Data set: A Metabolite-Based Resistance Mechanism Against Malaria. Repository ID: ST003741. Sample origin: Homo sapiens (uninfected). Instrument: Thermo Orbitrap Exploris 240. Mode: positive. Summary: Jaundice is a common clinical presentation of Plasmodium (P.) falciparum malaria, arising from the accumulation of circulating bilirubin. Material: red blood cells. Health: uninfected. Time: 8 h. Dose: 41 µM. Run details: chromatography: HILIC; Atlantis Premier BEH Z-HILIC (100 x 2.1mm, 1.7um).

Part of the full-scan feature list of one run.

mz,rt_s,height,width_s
805.528,899,1.6e5,6
846.052,899,1.2e5,13
885.798,899,9.9e4,19
886.586,899,8.4e4,11
837.887,900,1.6e5,13
793.103,900,1.4e5,12
756.550,900,1.2e5,15
794.314,900,1.1e5,9
758.301,900,1.1e5,24
125.986,901,3.8e5,204
849.275,901,1.7e5,19
837.220,901,1.7e5,27
688.684,901,1.5e5,11
805.740,901,1.4e5,32
839.220,901,1.2e5,14
837.665,901,9.7e4,8
61.039,901,7.6e4,154
838.554,901,1.9e5,9
802.153,901,1.8e5,6
212.043,901,1.4e5,39
886.525,901,1.4e5,11
799.788,901,1.4e5,13
795.365,901,1.3e5,7
795.314,901,1.3e5,17
800.313,901,1.2e5,9
886.114,901,1.0e5,11
897.819,901,9.7e4,13
759.099,901,8.3e4,8
887.172,902,1.7e5,19
841.943,902,1.5e5,20
794.156,902,1.4e5,10
846.609,902,1.4e5,22
841.890,903,1.9e5,8
839.332,903,1.8e5,9
892.410,903,1.5e5,9
755.049,903,1.2e5,13
840.055,903,1.2e5,12
723.430,903,1.0e5,13
886.229,903,1.0e5,6
802.207,903,9.8e4,19
857.768,903,8.9e4,19
755.098,904,2.0e5,6
800.366,904,1.7e5,7
837.388,904,1.7e5,7
797.633,904,1.7e5,6
887.468,904,1.2e5,12
839.943,904,1.1e5,4
858.393,904,1.0e5,9
98.981,904,6.8e4,5
799.891,905,2.1e5,8
794.999,905,2.0e5,16
688.638,905,1.3e5,28
894.407,905,1.2e5,24
758.450,905,1.1e5,8
721.001,905,8.4e4,10
858.281,906,1.9e5,10
888.879,906,1.4e5,14
797.736,906,1.3e5,27
795.472,906,1.1e5,12
895.579,906,1.0e5,6
837.551,907,2.2e5,6
756.399,907,2.1e5,10
857.669,907,1.9e5,14
844.829,907,1.7e5,33
896.819,907,1.7e5,48
839.887,907,1.5e5,5
847.051,907,1.3e5,9
846.498,907,1.0e5,8
896.939,907,8.6e4,8
137.045,907,7.3e4,8
688.547,908,2.3e5,13
887.349,908,2.0e5,26
756.350,908,2.0e5,7
844.163,908,1.6e5,17
723.144,908,1.6e5,9
892.705,908,1.5e5,12
793.419,908,1.4e5,9
885.686,908,1.3e5,8
757.803,908,1.3e5,6
210.110,908,1.1e5,89
837.774,908,1.1e5,6
287.080,908,8.5e4,312
889.586,909,3.0e5,13
850.559,909,2.1e5,9
721.096,909,2.1e5,36
886.172,909,1.7e5,8
796.684,909,1.7e5,30
98.961,909,7.4e4,19
858.337,910,2.6e5,9
798.000,910,2.4e5,6
794.050,910,2.1e5,8
756.700,910,1.6e5,4
759.701,910,1.6e5,6
843.164,910,1.5e5,13
888.997,910,1.2e5,6
805.424,910,1.2e5,8
887.645,910,1.1e5,13
890.232,910,1.1e5,7
892.175,911,1.9e5,29
798.578,911,1.7e5,14
813.161,911,1.6e5,9
805.530,911,1.5e5,15
882.464,911,1.2e5,17
898.701,911,1.2e5,7
849.221,911,1.1e5,9
756.300,911,1.1e5,15
795.102,911,1.1e5,11
765.401,911,9.9e4,6
896.469,912,3.3e5,7
721.478,912,2.9e5,13
892.468,912,1.7e5,27
888.821,912,1.1e5,10
760.147,912,9.4e4,12
896.702,912,2.0e5,25
756.649,912,2.0e5,21
893.702,912,1.8e5,8
756.500,912,1.8e5,14
839.331,912,1.6e5,17
838.384,912,1.4e5,9
758.349,912,1.2e5,10
845.885,912,1.2e5,17
802.312,913,2.2e5,5
890.117,913,2.1e5,31
892.820,913,1.9e5,25
892.587,913,1.6e5,8
757.701,913,1.4e5,18
798.737,913,1.4e5,8
837.385,913,1.0e5,8
843.999,914,2.6e5,13
759.200,914,2.3e5,28
894.290,914,1.7e5,45
858.171,914,1.6e5,22
799.786,914,1.6e5,5
837.497,914,1.6e5,17
887.819,914,1.5e5,10
887.878,914,1.5e5,44
93.457,914,7.3e4,6
796.000,915,3.2e5,7
799.839,915,2.2e5,12
843.110,915,1.9e5,8
838.330,915,1.8e5,27
759.150,915,1.6e5,30
893.644,915,1.2e5,6
848.108,915,1.2e5,8
888.938,915,1.1e5,12
837.997,916,2.6e5,8
756.600,916,2.5e5,20
756.550,916,1.8e5,22
802.418,916,1.7e5,31
889.410,916,1.5e5,18
759.998,916,1.3e5,6
894.582,916,1.3e5,20
889.116,916,1.3e5,15
794.315,916,1.2e5,5
885.408,916,1.1e5,29
850.614,916,1.1e5,6
845.662,916,9.9e4,8
794.946,917,2.3e5,8
896.643,917,2.2e5,40
422.035,917,2.0e5,10
805.582,917,1.9e5,16
850.169,917,1.9e5,24
839.387,917,1.6e5,14
795.314,917,1.3e5,5
837.326,917,9.9e4,7
98.981,917,9.2e4,7
842.610,918,3.6e5,11
839.664,918,2.3e5,18
837.107,918,2.2e5,12
889.177,918,1.2e5,8
842.833,919,2.0e5,17
840.052,919,1.7e5,8
802.472,919,1.7e5,8
888.527,919,1.4e5,14
838.553,919,1.3e5,12
793.104,919,1.2e5,17
849.163,919,1.2e5,17
842.887,919,1.1e5,5
836.333,919,9.7e4,6
793.314,919,9.7e4,12
405.009,920,5.1e5,9
589.043,920,2.3e5,10
894.524,920,1.2e5,20
802.100,920,1.1e5,5
756.950,921,2.2e5,16
802.524,921,1.8e5,17
802.207,921,1.5e5,9
846.774,922,3.1e5,6
844.607,922,3.0e5,17
885.743,922,1.5e5,10
688.592,922,1.2e5,12
836.221,922,1.1e5,15
896.407,923,2.2e5,27
840.109,923,2.0e5,8
893.702,923,1.7e5,10
886.407,923,1.2e5,12
899.467,923,1.0e5,6
795.365,924,2.3e5,15
794.577,924,1.8e5,22
844.163,924,1.7e5,10
